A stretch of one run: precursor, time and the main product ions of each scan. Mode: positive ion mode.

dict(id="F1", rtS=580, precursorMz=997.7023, mz_array=np.array([89.0597, 309.2756, 369.2638, 483.3791, 484.3686, 707.4347, 709.4224, 993.7353, 995.7062, 997.7036]), intensity_array=np.array([9, 13, 9, 10, 10, 9, 10, 9, 16, 100]))

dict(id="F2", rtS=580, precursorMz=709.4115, mz_array=np.array([365.1355, 505.2826, 577.2604, 579.2766, 651.3365, 652.3359, 653.3490, 654.3489, 707.3949, 709.4128]), intensity_array=np.array([2, 2, 4, 6, 9, 2, 12, 3, 50, 100]))

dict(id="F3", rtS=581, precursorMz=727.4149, mz_array=np.array([337.2731, 339.2859, 361.2688, 364.2573, 668.3029, 723.3973, 724.3957, 725.3931, 725.5300, 727.4130]), intensity_array=np.array([12, 13, 9, 11, 7, 17, 37, 31, 11, 100]))

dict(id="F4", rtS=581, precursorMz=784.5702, mz_array=np.array([117.0926, 175.1315, 184.0735, 186.1228, 215.1451, 233.1750, 447.2997, 505.3386, 782.5121, 782.5652]), intensity_array=np.array([13, 37, 100, 15, 11, 19, 12, 11, 11, 35]))

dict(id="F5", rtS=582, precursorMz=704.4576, mz_array=np.array([295.0062, 297.0229, 298.0281, 313.0181, 315.0329, 316.0368, 323.0737, 371.0961, 427.1617, 651.3350]), intensity_array=np.array([22, 100, 12, 24, 90, 12, 11, 31, 17, 13]))

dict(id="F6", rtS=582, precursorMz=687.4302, mz_array=np.array([179.0311, 225.0387, 249.0054, 251.0170, 267.0130, 269.0294, 297.0226, 315.0349, 316.0353, 685.5078]), intensity_array=np.array([7, 25, 7, 7, 6, 9, 100, 62, 9, 7]))

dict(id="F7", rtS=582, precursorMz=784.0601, mz_array=np.array([117.0892, 157.1205, 175.1327, 184.0726, 233.1732, 244.1669, 291.2196, 389.2510, 780.4517, 781.5820]), intensity_array=np.array([28, 29, 62, 100, 56, 24, 21, 22, 24, 28]))

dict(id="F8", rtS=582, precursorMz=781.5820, mz_array=np.array([115.0747, 117.0912, 175.1336, 184.0717, 186.1226, 233.1737, 291.2171, 779.4533, 779.5544, 781.5793]), intensity_array=np.array([22, 35, 68, 73, 35, 100, 55, 53, 21, 39]))

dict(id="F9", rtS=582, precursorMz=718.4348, mz_array=np.array([237.0031, 239.0886, 293.0606, 295.1507, 311.0043, 323.1480, 367.1384, 423.1989, 424.2056, 497.2730]), intensity_array=np.array([20, 24, 21, 30, 23, 44, 28, 100, 23, 26]))

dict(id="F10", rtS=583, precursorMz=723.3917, mz_array=np.array([333.0371, 337.1048, 413.2636, 555.2018, 611.2653, 612.2708, 667.3293, 668.3326, 721.4166, 723.3917]), intensity_array=np.array([2, 5, 3, 2, 6, 2, 23, 7, 4, 100]))

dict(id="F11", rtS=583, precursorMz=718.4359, mz_array=np.array([237.0016, 239.0918, 267.0839, 293.0635, 323.1467, 367.1385, 397.2219, 423.2000, 424.2057, 497.2755]), intensity_array=np.array([26, 36, 24, 27, 50, 46, 28, 100, 23, 26]))

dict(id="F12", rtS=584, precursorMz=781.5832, mz_array=np.array([117.0919, 157.1211, 175.1296, 184.0712, 233.1744, 291.2169, 393.2946, 413.2658, 505.3352, 779.4532]), intensity_array=np.array([75, 37, 34, 46, 80, 51, 93, 68, 44, 100]))

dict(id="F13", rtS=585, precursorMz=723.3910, mz_array=np.array([333.0358, 337.1041, 413.2664, 611.2620, 621.3156, 667.3262, 668.3333, 721.4122, 721.5098, 723.3922]), intensity_array=np.array([9, 18, 8, 7, 6, 27, 7, 13, 7, 100]))

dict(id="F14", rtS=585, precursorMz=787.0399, mz_array=np.array([117.0908, 175.1325, 184.0710, 186.1245, 244.1678, 389.2498, 447.2898, 505.3291, 784.5644, 787.0391]), intensity_array=np.array([27, 26, 26, 27, 23, 25, 36, 22, 20, 100]))

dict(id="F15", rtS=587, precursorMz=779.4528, mz_array=np.array([115.0747, 117.0914, 157.1250, 175.1312, 184.0703, 233.1733, 291.2143, 367.2670, 563.3752, 779.4562]), intensity_array=np.array([16, 22, 10, 35, 13, 29, 15, 11, 14, 100]))

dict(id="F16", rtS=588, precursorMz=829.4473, mz_array=np.array([254.0594, 332.9906, 367.2903, 407.2060, 483.3823, 826.5305, 826.6388, 827.5549, 827.6042, 829.4501]), intensity_array=np.array([12, 12, 10, 13, 12, 11, 11, 14, 13, 100]))

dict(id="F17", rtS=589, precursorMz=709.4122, mz_array=np.array([315.0345, 365.1329, 579.2722, 653.3534, 706.1514, 706.4812, 707.3994, 707.4716, 707.5253, 709.4122]), intensity_array=np.array([4, 6, 5, 6, 6, 6, 7, 8, 4, 100]))

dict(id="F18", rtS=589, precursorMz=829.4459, mz_array=np.array([184.0697, 263.1675, 337.1023, 365.1338, 483.3847, 755.3601, 773.3884, 774.3994, 827.6126, 829.4448]), intensity_array=np.array([8, 7, 6, 10, 6, 7, 6, 6, 7, 100]))

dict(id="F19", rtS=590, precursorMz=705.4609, mz_array=np.array([184.0723, 227.1276, 297.0210, 315.0337, 331.2114, 365.1306, 447.2878, 505.3435, 563.3765, 679.4628]), intensity_array=np.array([36, 17, 100, 82, 25, 25, 25, 21, 21, 24]))

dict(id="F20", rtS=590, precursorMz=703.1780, mz_array=np.array([115.0781, 157.1210, 175.1317, 184.0697, 227.1283, 233.1703, 339.2846, 365.1365, 447.2924, 679.4548]), intensity_array=np.array([37, 53, 100, 55, 32, 32, 39, 38, 42, 40]))

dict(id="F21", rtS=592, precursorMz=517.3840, mz_array=np.array([95.0886, 109.0630, 120.0901, 145.1014, 233.1139, 255.2265, 261.1435, 262.1530, 515.3675, 517.3844]), intensity_array=np.array([6, 5, 6, 5, 15, 6, 100, 17, 10, 35]))

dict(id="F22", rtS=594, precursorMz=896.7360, mz_array=np.array([177.1108, 193.1251, 195.1460, 239.1497, 283.2598, 284.2655, 309.2412, 459.3324, 893.6048, 896.7326]), intensity_array=np.array([15, 12, 13, 25, 100, 39, 23, 12, 17, 67]))

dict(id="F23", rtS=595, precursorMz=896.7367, mz_array=np.array([183.2105, 283.2606, 284.2635, 437.0399, 794.3919, 893.6115, 893.6568, 894.6310, 894.6718, 896.7368]), intensity_array=np.array([10, 100, 10, 9, 8, 7, 8, 11, 7, 35]))

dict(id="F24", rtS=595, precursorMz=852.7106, mz_array=np.array([133.0836, 179.1063, 239.1459, 283.2607, 284.2674, 309.6943, 535.3963, 595.4418, 849.4960, 849.5712]), intensity_array=np.array([9, 8, 8, 100, 32, 9, 9, 9, 10, 8]))

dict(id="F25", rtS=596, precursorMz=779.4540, mz_array=np.array([115.0726, 117.0900, 175.1317, 184.0723, 215.1311, 233.1723, 503.3182, 706.3863, 721.4582, 779.4551]), intensity_array=np.array([8, 4, 6, 11, 4, 6, 5, 4, 4, 100]))

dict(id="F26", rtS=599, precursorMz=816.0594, mz_array=np.array([117.0921, 175.1327, 215.1440, 273.1844, 447.2907, 505.3268, 679.4480, 813.5844, 813.6430, 816.0582]), intensity_array=np.array([15, 21, 19, 16, 25, 16, 16, 34, 24, 100]))

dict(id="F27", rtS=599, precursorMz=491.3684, mz_array=np.array([184.8740, 199.1465, 203.1465, 207.0966, 209.1207, 235.1273, 250.1218, 489.3173, 489.3511, 491.3658]), intensity_array=np.array([9, 9, 8, 7, 8, 57, 7, 8, 17, 100]))

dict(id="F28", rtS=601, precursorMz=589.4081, mz_array=np.array([152.1209, 209.1181, 275.2540, 335.2124, 463.2620, 533.3893, 542.4418, 587.3820, 587.4359, 589.4042]), intensity_array=np.array([8, 7, 8, 17, 7, 9, 8, 12, 11, 100]))

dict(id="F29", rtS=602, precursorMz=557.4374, mz_array=np.array([109.1030, 131.0882, 153.0912, 172.1012, 255.2272, 277.1491, 297.2520, 540.4730, 555.4254, 557.4346]), intensity_array=np.array([9, 8, 10, 7, 13, 9, 7, 7, 12, 100]))

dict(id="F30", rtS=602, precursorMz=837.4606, mz_array=np.array([309.2757, 310.2814, 327.1971, 533.3784, 781.3892, 834.6928, 835.4639, 835.5338, 835.7064, 837.4589]), intensity_array=np.array([49, 8, 6, 16, 9, 11, 7, 9, 8, 100]))

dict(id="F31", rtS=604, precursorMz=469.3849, mz_array=np.array([109.1007, 119.0872, 179.1082, 263.1611, 271.2067, 277.0389, 326.1881, 451.3532, 467.3884, 469.3849]), intensity_array=np.array([3, 4, 3, 3, 3, 3, 3, 4, 14, 100]))

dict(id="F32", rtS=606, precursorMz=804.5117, mz_array=np.array([157.1220, 269.0282, 283.2618, 313.0224, 341.0129, 359.0246, 415.0844, 471.1430, 527.2149, 801.5557]), intensity_array=np.array([18, 24, 38, 19, 100, 44, 48, 24, 29, 20]))

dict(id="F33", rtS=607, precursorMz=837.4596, mz_array=np.array([309.2770, 310.2783, 311.2933, 538.2739, 781.3885, 834.5880, 834.6907, 835.4788, 835.6996, 837.4609]), intensity_array=np.array([12, 5, 4, 4, 4, 3, 5, 16, 3, 100]))

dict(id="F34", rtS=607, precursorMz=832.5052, mz_array=np.array([309.2776, 407.1304, 435.1989, 481.2007, 510.2082, 537.2665, 538.2685, 583.2703, 639.3329, 640.3430]), intensity_array=np.array([69, 24, 18, 18, 17, 100, 41, 27, 99, 28]))

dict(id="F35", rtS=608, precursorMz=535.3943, mz_array=np.array([95.0901, 149.1317, 168.1340, 250.1110, 251.1251, 323.2875, 468.3864, 478.3703, 533.3790, 535.3926]), intensity_array=np.array([10, 9, 11, 10, 14, 12, 14, 10, 99, 100]))

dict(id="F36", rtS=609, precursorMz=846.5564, mz_array=np.array([355.0270, 356.0309, 373.0358, 411.0886, 412.0920, 485.1712, 541.2217, 727.4190, 843.5838, 844.6046]), intensity_array=np.array([100, 14, 8, 40, 9, 16, 9, 12, 9, 13]))

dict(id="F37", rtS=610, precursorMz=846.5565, mz_array=np.array([283.1734, 355.0267, 373.0437, 411.0925, 485.1641, 541.2278, 815.5573, 843.5885, 843.6200, 844.5714]), intensity_array=np.array([17, 100, 18, 31, 26, 27, 22, 18, 29, 49]))

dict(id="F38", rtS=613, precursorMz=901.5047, mz_array=np.array([138.1052, 283.2601, 284.2702, 337.2316, 736.5427, 897.7095, 898.6726, 899.6392, 899.6796, 901.5045]), intensity_array=np.array([4, 6, 7, 4, 5, 6, 4, 4, 4, 100]))

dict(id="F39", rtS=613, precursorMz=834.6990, mz_array=np.array([133.0815, 177.1095, 233.1795, 309.2769, 310.2839, 311.2925, 537.2682, 639.3369, 831.6216, 834.6914]), intensity_array=np.array([10, 9, 10, 100, 19, 11, 23, 15, 9, 22]))

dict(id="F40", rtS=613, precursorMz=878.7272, mz_array=np.array([309.2757, 310.2826, 376.9935, 394.9976, 433.0537, 451.0597, 507.1363, 563.1808, 875.5517, 878.7303]), intensity_array=np.array([100, 20, 17, 20, 12, 15, 11, 11, 12, 34]))

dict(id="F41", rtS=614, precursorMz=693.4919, mz_array=np.array([108.0853, 127.1183, 211.0981, 249.1036, 319.1825, 409.2151, 533.3837, 690.4931, 691.4872, 693.4913]), intensity_array=np.array([7, 6, 13, 6, 9, 18, 7, 6, 28, 100]))

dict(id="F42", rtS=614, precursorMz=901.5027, mz_array=np.array([283.2688, 531.1794, 533.1982, 810.4898, 845.4661, 897.5980, 899.5796, 899.6632, 899.7446, 901.5015]), intensity_array=np.array([4, 3, 3, 3, 6, 3, 5, 5, 3, 100]))

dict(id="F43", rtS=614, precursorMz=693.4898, mz_array=np.array([113.0607, 113.1276, 181.0834, 205.1526, 268.1197, 353.2194, 409.2242, 533.3767, 656.4240, 691.5117]), intensity_array=np.array([43, 43, 50, 52, 50, 42, 51, 86, 42, 100]))

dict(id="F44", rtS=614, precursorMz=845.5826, mz_array=np.array([175.1331, 273.1834, 389.2525, 447.2879, 621.4163, 842.0986, 842.5963, 843.1097, 843.6213, 845.5795]), intensity_array=np.array([30, 23, 24, 31, 34, 27, 45, 26, 23, 100]))

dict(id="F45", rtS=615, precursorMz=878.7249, mz_array=np.array([117.0928, 309.2762, 310.2841, 315.0632, 376.9872, 433.0457, 451.0625, 507.1310, 845.0787, 876.6927]), intensity_array=np.array([6, 100, 19, 6, 12, 15, 14, 18, 10, 6]))

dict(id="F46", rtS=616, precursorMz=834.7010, mz_array=np.array([117.0904, 157.1231, 175.1292, 291.2149, 309.2780, 310.2837, 311.2890, 549.4258, 831.5811, 834.6988]), intensity_array=np.array([42, 24, 22, 20, 100, 36, 37, 19, 18, 39]))

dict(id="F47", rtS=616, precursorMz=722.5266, mz_array=np.array([117.0914, 157.1209, 175.1320, 283.2630, 284.2629, 361.2702, 719.5023, 720.5021, 720.6273, 722.5171]), intensity_array=np.array([32, 19, 31, 100, 20, 20, 27, 28, 32, 25]))

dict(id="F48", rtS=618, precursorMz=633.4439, mz_array=np.array([149.1403, 211.0926, 317.1703, 445.3459, 534.3848, 630.4747, 630.5327, 631.4538, 631.5608, 633.4410]), intensity_array=np.array([9, 25, 9, 11, 7, 16, 7, 23, 7, 100]))

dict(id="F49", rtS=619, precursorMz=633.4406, mz_array=np.array([150.0669, 165.0873, 194.0883, 333.1618, 375.2138, 630.4691, 630.4998, 631.4512, 631.5374, 633.4415]), intensity_array=np.array([10, 10, 11, 14, 11, 15, 14, 33, 11, 100]))

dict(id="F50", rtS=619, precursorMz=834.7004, mz_array=np.array([117.0889, 157.1203, 175.1322, 233.1728, 309.2748, 310.2768, 311.2854, 505.3273, 517.3841, 834.6908]), intensity_array=np.array([18, 27, 28, 17, 100, 11, 9, 10, 15, 19]))

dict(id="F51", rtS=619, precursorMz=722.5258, mz_array=np.array([117.0921, 233.1739, 283.2591, 284.2644, 505.3315, 563.3753, 719.5009, 720.5206, 720.6342, 722.5263]), intensity_array=np.array([44, 34, 100, 49, 29, 25, 33, 25, 35, 27]))

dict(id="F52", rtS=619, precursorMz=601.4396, mz_array=np.array([109.0664, 317.1715, 318.1701, 319.1847, 320.1850, 345.1983, 365.1375, 599.4312, 599.4777, 601.4457]), intensity_array=np.array([7, 100, 9, 30, 12, 12, 9, 16, 12, 17]))

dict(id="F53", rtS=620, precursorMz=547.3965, mz_array=np.array([207.1071, 249.1033, 262.1536, 267.2635, 291.1590, 308.2680, 337.0938, 501.3839, 545.3486, 547.3962]), intensity_array=np.array([6, 8, 7, 6, 6, 6, 7, 9, 11, 100]))

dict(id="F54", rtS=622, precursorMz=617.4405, mz_array=np.array([119.0845, 202.1288, 269.2433, 311.2944, 333.1631, 335.1819, 335.2154, 345.2028, 615.4153, 617.4368]), intensity_array=np.array([11, 9, 18, 30, 26, 41, 14, 16, 23, 100]))

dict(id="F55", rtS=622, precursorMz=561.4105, mz_array=np.array([123.1150, 137.1049, 175.1295, 261.1108, 278.1797, 279.1564, 305.1712, 413.3672, 559.3976, 561.4064]), intensity_array=np.array([7, 8, 9, 10, 10, 7, 13, 8, 36, 100]))

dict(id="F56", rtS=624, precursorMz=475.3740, mz_array=np.array([125.0513, 148.1230, 160.0871, 171.1378, 177.1418, 191.1030, 337.1042, 417.3565, 473.3578, 475.3729]), intensity_array=np.array([9, 7, 7, 13, 9, 100, 11, 7, 11, 13]))

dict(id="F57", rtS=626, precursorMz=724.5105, mz_array=np.array([115.0747, 117.0910, 175.1297, 215.1422, 233.1739, 283.2593, 447.2858, 496.3331, 505.3327, 679.4566]), intensity_array=np.array([45, 81, 53, 46, 100, 47, 72, 51, 39, 58]))

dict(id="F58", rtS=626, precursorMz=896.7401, mz_array=np.array([177.1154, 221.1324, 233.1718, 283.2627, 284.2625, 893.5081, 893.6169, 894.5717, 894.6132, 896.7434]), intensity_array=np.array([14, 13, 12, 100, 26, 14, 18, 12, 12, 51]))

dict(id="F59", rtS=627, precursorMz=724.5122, mz_array=np.array([175.1309, 186.1263, 199.1675, 233.1729, 283.2629, 291.2152, 447.2945, 505.3281, 679.4580, 721.6363]), intensity_array=np.array([89, 65, 83, 82, 91, 98, 64, 100, 74, 100]))

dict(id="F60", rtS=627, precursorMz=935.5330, mz_array=np.array([239.1000, 307.2667, 325.2310, 463.8302, 815.5973, 931.6699, 933.5344, 933.5999, 933.7488, 935.5370]), intensity_array=np.array([6, 7, 6, 6, 6, 7, 6, 11, 8, 100]))

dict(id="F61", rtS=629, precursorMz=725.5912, mz_array=np.array([117.0907, 175.1329, 233.1765, 389.2484, 503.3223, 563.3741, 621.4238, 722.5134, 723.5594, 725.5887]), intensity_array=np.array([17, 27, 31, 18, 18, 14, 28, 18, 19, 100]))

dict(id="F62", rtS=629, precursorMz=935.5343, mz_array=np.array([139.1157, 209.1544, 215.1631, 363.2494, 395.0181, 525.1721, 526.1732, 573.4664, 933.7518, 935.5349]), intensity_array=np.array([6, 6, 8, 6, 10, 6, 6, 5, 9, 100]))

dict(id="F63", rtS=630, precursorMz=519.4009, mz_array=np.array([153.0887, 173.0964, 233.1150, 235.1286, 236.1322, 261.1532, 283.2607, 423.3307, 517.3759, 519.3956]), intensity_array=np.array([7, 10, 27, 100, 11, 6, 7, 7, 16, 40]))

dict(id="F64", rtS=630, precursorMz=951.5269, mz_array=np.array([117.0934, 227.1990, 283.2566, 520.3888, 652.3529, 727.4908, 947.6749, 949.5391, 949.7479, 951.5283]), intensity_array=np.array([5, 5, 4, 5, 7, 4, 10, 12, 5, 100]))

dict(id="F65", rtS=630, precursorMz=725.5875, mz_array=np.array([117.0903, 175.1306, 291.2155, 349.2554, 389.2498, 447.2947, 505.3416, 621.4084, 723.5239, 725.5905]), intensity_array=np.array([21, 15, 19, 13, 15, 26, 23, 13, 17, 100]))

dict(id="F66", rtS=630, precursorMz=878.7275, mz_array=np.array([157.0960, 309.2769, 310.2799, 353.2961, 795.5396, 874.5955, 875.1469, 875.6030, 875.6459, 878.7237]), intensity_array=np.array([7, 100, 16, 8, 8, 16, 10, 15, 13, 36]))

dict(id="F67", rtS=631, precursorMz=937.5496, mz_array=np.array([395.0256, 396.0207, 413.0276, 414.0329, 469.0954, 526.1606, 767.4077, 935.5318, 935.6560, 937.5479]), intensity_array=np.array([4, 3, 3, 2, 2, 2, 3, 34, 2, 100]))

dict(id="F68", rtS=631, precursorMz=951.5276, mz_array=np.array([391.3372, 722.5389, 874.1418, 947.6899, 948.6684, 949.4865, 949.5469, 949.6484, 949.7730, 951.5261]), intensity_array=np.array([5, 5, 5, 7, 5, 5, 16, 6, 4, 100]))

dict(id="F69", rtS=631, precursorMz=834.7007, mz_array=np.array([89.0609, 97.0988, 133.0858, 309.2755, 310.2826, 311.2940, 563.3789, 830.6209, 831.5986, 834.6983]), intensity_array=np.array([5, 4, 4, 100, 16, 8, 4, 5, 4, 14]))

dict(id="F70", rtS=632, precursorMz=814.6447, mz_array=np.array([117.0911, 175.1280, 207.9941, 283.2640, 427.3218, 439.2668, 678.5960, 811.5743, 812.5398, 814.6382]), intensity_array=np.array([20, 18, 15, 32, 13, 14, 15, 17, 14, 100]))

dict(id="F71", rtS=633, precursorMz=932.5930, mz_array=np.array([393.0078, 395.0219, 413.0352, 467.0778, 469.0967, 470.1033, 525.1604, 526.1610, 581.2184, 655.2915]), intensity_array=np.array([35, 73, 100, 30, 76, 24, 80, 34, 27, 27]))

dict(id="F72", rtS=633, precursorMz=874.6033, mz_array=np.array([157.1207, 186.1239, 215.1438, 233.1754, 505.3344, 871.1194, 871.6227, 872.1300, 872.6168, 874.5995]), intensity_array=np.array([37, 38, 52, 43, 38, 75, 80, 63, 34, 100]))

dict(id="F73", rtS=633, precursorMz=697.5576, mz_array=np.array([151.1097, 227.1270, 233.1686, 262.2536, 377.2278, 387.2534, 415.2065, 695.4412, 695.5488, 697.5604]), intensity_array=np.array([9, 7, 8, 7, 9, 8, 9, 9, 24, 100]))

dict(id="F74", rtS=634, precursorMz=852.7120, mz_array=np.array([121.0993, 175.1322, 271.2604, 272.2650, 283.2628, 284.2633, 849.6930, 850.6117, 851.0590, 852.7191]), intensity_array=np.array([14, 8, 9, 7, 100, 26, 8, 9, 7, 45]))

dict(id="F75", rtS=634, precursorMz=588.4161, mz_array=np.array([175.1317, 191.1785, 307.1878, 317.1700, 319.1840, 389.2529, 409.2621, 467.3079, 503.3147, 505.3336]), intensity_array=np.array([43, 25, 99, 100, 24, 26, 49, 29, 22, 45]))

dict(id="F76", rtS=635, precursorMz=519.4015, mz_array=np.array([93.0718, 151.1123, 173.0931, 229.1193, 233.1136, 235.1292, 236.1312, 516.3997, 517.3730, 519.4005]), intensity_array=np.array([7, 8, 4, 5, 6, 100, 11, 5, 6, 26]))

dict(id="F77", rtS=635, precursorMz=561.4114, mz_array=np.array([125.0926, 137.1347, 193.1318, 195.1717, 249.1079, 275.1203, 303.1913, 559.3918, 559.5137, 561.4089]), intensity_array=np.array([4, 3, 3, 3, 4, 7, 3, 6, 16, 100]))

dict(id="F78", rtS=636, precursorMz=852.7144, mz_array=np.array([283.2191, 283.2625, 284.2650, 291.1577, 329.2045, 493.3922, 849.5932, 849.6888, 851.0911, 852.7142]), intensity_array=np.array([6, 100, 25, 5, 6, 5, 7, 11, 6, 33]))

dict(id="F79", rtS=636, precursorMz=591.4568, mz_array=np.array([307.1848, 308.1909, 439.2925, 447.2987, 505.3389, 563.3802, 588.5496, 589.4329, 589.5565, 591.4482]), intensity_array=np.array([100, 14, 11, 13, 12, 11, 13, 11, 12, 17]))

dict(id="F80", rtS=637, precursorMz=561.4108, mz_array=np.array([180.1068, 255.2316, 275.1234, 277.1364, 303.1943, 305.1740, 494.3463, 559.3983, 559.5186, 561.4088]), intensity_array=np.array([2, 5, 15, 2, 4, 3, 2, 6, 8, 100]))

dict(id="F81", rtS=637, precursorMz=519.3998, mz_array=np.array([137.0959, 168.1090, 201.1602, 233.1181, 235.1292, 236.1299, 236.1831, 261.1456, 516.3678, 519.3947]), intensity_array=np.array([3, 4, 4, 3, 100, 10, 4, 5, 6, 29]))

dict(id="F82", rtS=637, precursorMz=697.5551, mz_array=np.array([167.1100, 259.1364, 359.2271, 387.2545, 397.3494, 415.2016, 629.4619, 694.5034, 695.5611, 697.5574]), intensity_array=np.array([7, 9, 7, 8, 7, 8, 9, 9, 23, 100]))

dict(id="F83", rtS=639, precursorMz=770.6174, mz_array=np.array([184.0727, 233.1728, 284.2746, 285.2733, 411.3553, 505.3375, 767.5338, 767.5975, 768.5746, 770.6140]), intensity_array=np.array([14, 6, 6, 6, 9, 7, 9, 10, 9, 100]))

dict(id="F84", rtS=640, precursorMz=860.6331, mz_array=np.array([115.0772, 175.1343, 186.1238, 233.1713, 291.2119, 857.5822, 857.6635, 858.5704, 858.6679, 859.0800]), intensity_array=np.array([28, 43, 23, 29, 30, 33, 100, 34, 60, 49]))

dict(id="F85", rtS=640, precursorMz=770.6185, mz_array=np.array([195.0037, 200.1729, 205.1933, 284.2638, 411.3580, 767.5891, 767.6292, 768.5447, 768.5946, 770.6171]), intensity_array=np.array([7, 7, 8, 7, 11, 8, 7, 6, 11, 100]))

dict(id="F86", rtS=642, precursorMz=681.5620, mz_array=np.array([183.1021, 199.1678, 337.1046, 338.1067, 365.1359, 366.1381, 401.2291, 678.4985, 679.5450, 681.5610]), intensity_array=np.array([6, 15, 42, 11, 100, 22, 16, 6, 8, 93]))

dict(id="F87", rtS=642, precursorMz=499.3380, mz_array=np.array([107.0838, 111.0814, 181.0869, 217.1157, 243.1385, 243.1731, 496.4097, 497.3532, 497.4185, 499.3420]), intensity_array=np.array([6, 9, 8, 6, 22, 6, 14, 7, 9, 100]))

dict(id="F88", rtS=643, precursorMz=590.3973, mz_array=np.array([186.1238, 199.1676, 233.1728, 307.1882, 389.2542, 447.2893, 506.3431, 587.5502, 588.5541, 590.4020]), intensity_array=np.array([27, 37, 28, 22, 23, 42, 21, 49, 37, 100]))

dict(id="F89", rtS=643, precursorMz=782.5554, mz_array=np.array([117.0898, 157.1226, 175.1323, 215.1557, 233.1738, 389.2514, 505.3291, 563.3943, 679.4582, 737.5053]), intensity_array=np.array([39, 36, 100, 25, 36, 28, 33, 26, 38, 33]))

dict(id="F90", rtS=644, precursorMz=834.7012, mz_array=np.array([177.1087, 215.1403, 229.1971, 309.2776, 310.2804, 311.2855, 491.4054, 525.3469, 793.5610, 834.6934]), intensity_array=np.array([10, 6, 8, 100, 24, 10, 5, 5, 7, 29]))

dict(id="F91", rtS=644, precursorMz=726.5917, mz_array=np.array([117.0898, 157.1221, 233.1727, 244.1634, 409.2618, 447.2921, 506.3421, 621.4171, 679.4564, 726.5894]), intensity_array=np.array([25, 20, 25, 17, 19, 17, 16, 22, 16, 100]))

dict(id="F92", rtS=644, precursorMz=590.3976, mz_array=np.array([175.1354, 319.1875, 389.2507, 443.3538, 447.2941, 503.3123, 505.3326, 587.5416, 588.5389, 590.3979]), intensity_array=np.array([22, 17, 28, 22, 28, 15, 25, 25, 25, 100]))

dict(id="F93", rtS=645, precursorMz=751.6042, mz_array=np.array([161.1363, 309.2722, 310.2831, 311.2921, 312.2913, 561.4089, 725.5005, 749.5234, 749.6005, 751.6058]), intensity_array=np.array([7, 9, 5, 22, 5, 5, 5, 13, 8, 100]))

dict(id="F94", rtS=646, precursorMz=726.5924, mz_array=np.array([175.1310, 389.2478, 447.2907, 467.3153, 496.3249, 505.3326, 563.3719, 564.3724, 679.4686, 726.5900]), intensity_array=np.array([21, 14, 15, 15, 15, 19, 19, 15, 21, 100]))

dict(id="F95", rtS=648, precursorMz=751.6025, mz_array=np.array([309.2756, 310.2824, 311.2931, 312.3039, 353.2273, 435.3541, 749.5223, 749.6147, 749.6725, 751.5984]), intensity_array=np.array([9, 9, 29, 5, 5, 6, 8, 6, 6, 100]))

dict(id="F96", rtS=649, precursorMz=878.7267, mz_array=np.array([115.0740, 175.1300, 309.2761, 310.2812, 311.2906, 874.6081, 875.1255, 875.6012, 876.6297, 878.7258]), intensity_array=np.array([8, 11, 100, 15, 12, 42, 44, 24, 12, 37]))

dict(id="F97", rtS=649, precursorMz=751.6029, mz_array=np.array([183.2093, 309.2724, 310.2844, 311.2918, 312.2976, 725.4864, 749.5087, 749.5928, 749.6481, 751.6025]), intensity_array=np.array([6, 8, 16, 21, 10, 9, 11, 6, 5, 100]))

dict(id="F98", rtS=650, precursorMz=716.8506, mz_array=np.array([117.0928, 175.1318, 233.1709, 283.2617, 349.2600, 369.2202, 442.3278, 681.5326, 713.4935, 714.5908]), intensity_array=np.array([14, 42, 22, 100, 13, 14, 13, 18, 16, 15]))

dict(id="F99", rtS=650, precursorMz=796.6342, mz_array=np.array([99.0469, 125.1316, 177.1137, 309.2752, 312.2892, 461.2845, 737.5184, 793.5649, 794.5443, 796.6279]), intensity_array=np.array([12, 12, 21, 20, 12, 12, 12, 17, 13, 100]))

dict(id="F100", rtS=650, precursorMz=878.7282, mz_array=np.array([115.0774, 151.1147, 175.1334, 309.2789, 310.2800, 351.2054, 874.5975, 875.1023, 875.6802, 878.7180]), intensity_array=np.array([10, 6, 8, 100, 18, 6, 21, 17, 7, 33]))

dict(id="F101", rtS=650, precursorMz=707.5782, mz_array=np.array([115.0750, 183.0996, 311.2881, 312.2993, 365.1343, 366.1305, 411.3597, 704.4973, 705.5363, 707.5754]), intensity_array=np.array([9, 8, 22, 8, 69, 13, 8, 12, 20, 100]))

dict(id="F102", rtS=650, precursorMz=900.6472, mz_array=np.array([115.0749, 117.0905, 175.1319, 186.1207, 233.1729, 270.7081, 447.2884, 563.3776, 898.6733, 900.6517]), intensity_array=np.array([30, 52, 96, 30, 88, 29, 37, 27, 32, 100]))

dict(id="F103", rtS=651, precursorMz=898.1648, mz_array=np.array([117.0904, 157.1212, 175.1329, 186.1219, 215.1427, 233.1750, 291.2174, 302.2088, 894.7127, 895.7286]), intensity_array=np.array([49, 70, 100, 57, 58, 87, 74, 44, 61, 59]))

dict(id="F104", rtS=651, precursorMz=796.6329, mz_array=np.array([176.1331, 189.1273, 283.2580, 295.1444, 310.2789, 311.2903, 312.2913, 603.4499, 793.5901, 796.6346]), intensity_array=np.array([7, 9, 8, 8, 10, 10, 8, 8, 6, 100]))

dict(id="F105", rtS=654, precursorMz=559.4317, mz_array=np.array([261.1475, 275.1614, 276.1645, 303.1958, 559.4324]), intensity_array=np.array([11, 100, 20, 6, 16]))

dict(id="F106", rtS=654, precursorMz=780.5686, mz_array=np.array([115.0746, 117.0900, 157.1208, 173.1153, 175.1323, 215.1586, 233.1739, 447.2944, 737.5009, 777.6152]), intensity_array=np.array([29, 55, 29, 30, 100, 31, 72, 35, 42, 29]))

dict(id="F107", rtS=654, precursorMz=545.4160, mz_array=np.array([199.1688, 233.1125, 259.1306, 261.1450, 262.1462, 263.1604, 283.2622, 291.1922, 543.3933, 545.4116]), intensity_array=np.array([14, 12, 30, 100, 12, 40, 12, 12, 11, 55]))

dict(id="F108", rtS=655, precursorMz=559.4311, mz_array=np.array([261.1370, 275.1603, 276.1636, 303.1870, 559.4321]), intensity_array=np.array([4, 100, 27, 5, 12]))

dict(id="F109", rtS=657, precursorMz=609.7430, mz_array=np.array([117.0894, 233.1702, 313.2036, 389.2496, 446.2885, 447.2933, 505.3360, 563.3748, 607.4755, 609.7411]), intensity_array=np.array([29, 18, 18, 30, 18, 53, 27, 30, 19, 100]))

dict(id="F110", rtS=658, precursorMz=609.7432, mz_array=np.array([117.0919, 327.1925, 389.2529, 447.2898, 467.3082, 505.3361, 563.3745, 607.4718, 607.5197, 609.7426]), intensity_array=np.array([14, 16, 27, 30, 14, 31, 39, 15, 16, 100]))

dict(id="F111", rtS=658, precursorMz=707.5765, mz_array=np.array([309.2809, 310.2823, 311.2933, 312.3017, 365.1350, 366.1375, 704.5347, 705.4824, 705.5289, 707.5781]), intensity_array=np.array([10, 11, 11, 8, 100, 18, 7, 9, 15, 85]))

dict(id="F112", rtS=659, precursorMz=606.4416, mz_array=np.array([175.1314, 233.1730, 319.1869, 320.1881, 389.2473, 447.2886, 505.3315, 563.3704, 603.4528, 604.4676]), intensity_array=np.array([56, 49, 61, 42, 70, 100, 86, 59, 55, 49]))

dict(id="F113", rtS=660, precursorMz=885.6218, mz_array=np.array([117.0885, 175.1321, 203.1245, 233.1756, 365.1391, 545.4114, 883.1408, 883.6315, 883.6885, 885.6210]), intensity_array=np.array([17, 48, 21, 39, 33, 32, 18, 34, 35, 100]))

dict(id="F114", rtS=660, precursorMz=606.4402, mz_array=np.array([175.1339, 233.1718, 319.1882, 389.2475, 447.2903, 505.3318, 506.3436, 563.3762, 603.4563, 604.4600]), intensity_array=np.array([50, 45, 95, 48, 100, 55, 26, 54, 91, 62]))

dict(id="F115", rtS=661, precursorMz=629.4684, mz_array=np.array([233.0742, 283.2610, 309.2851, 317.1713, 343.1835, 345.1987, 346.1998, 347.2191, 627.4669, 629.4682]), intensity_array=np.array([48, 67, 19, 18, 15, 100, 24, 32, 28, 61]))

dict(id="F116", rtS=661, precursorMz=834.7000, mz_array=np.array([133.0862, 278.2456, 309.2761, 310.2792, 764.5604, 765.5615, 766.5731, 832.5950, 832.6798, 834.6954]), intensity_array=np.array([6, 5, 100, 18, 36, 24, 13, 6, 5, 24]))

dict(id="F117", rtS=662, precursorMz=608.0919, mz_array=np.array([117.0902, 157.1223, 175.1308, 233.1726, 313.1974, 331.2090, 389.2492, 447.2903, 505.3339, 563.3790]), intensity_array=np.array([77, 39, 68, 72, 36, 43, 68, 100, 74, 65]))

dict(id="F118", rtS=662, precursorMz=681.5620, mz_array=np.array([284.2662, 285.2647, 337.1032, 338.1116, 365.1333, 366.1387, 401.2259, 678.5386, 679.5457, 681.5605]), intensity_array=np.array([3, 3, 22, 5, 36, 9, 5, 4, 17, 100]))

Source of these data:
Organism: Homo sapiens
Acquired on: maXis
Study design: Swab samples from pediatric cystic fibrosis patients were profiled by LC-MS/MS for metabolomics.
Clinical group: pediatric cystic fibrosis
Method: maXis LC-MS/MS
Title: Pediatric CF samples
MassIVE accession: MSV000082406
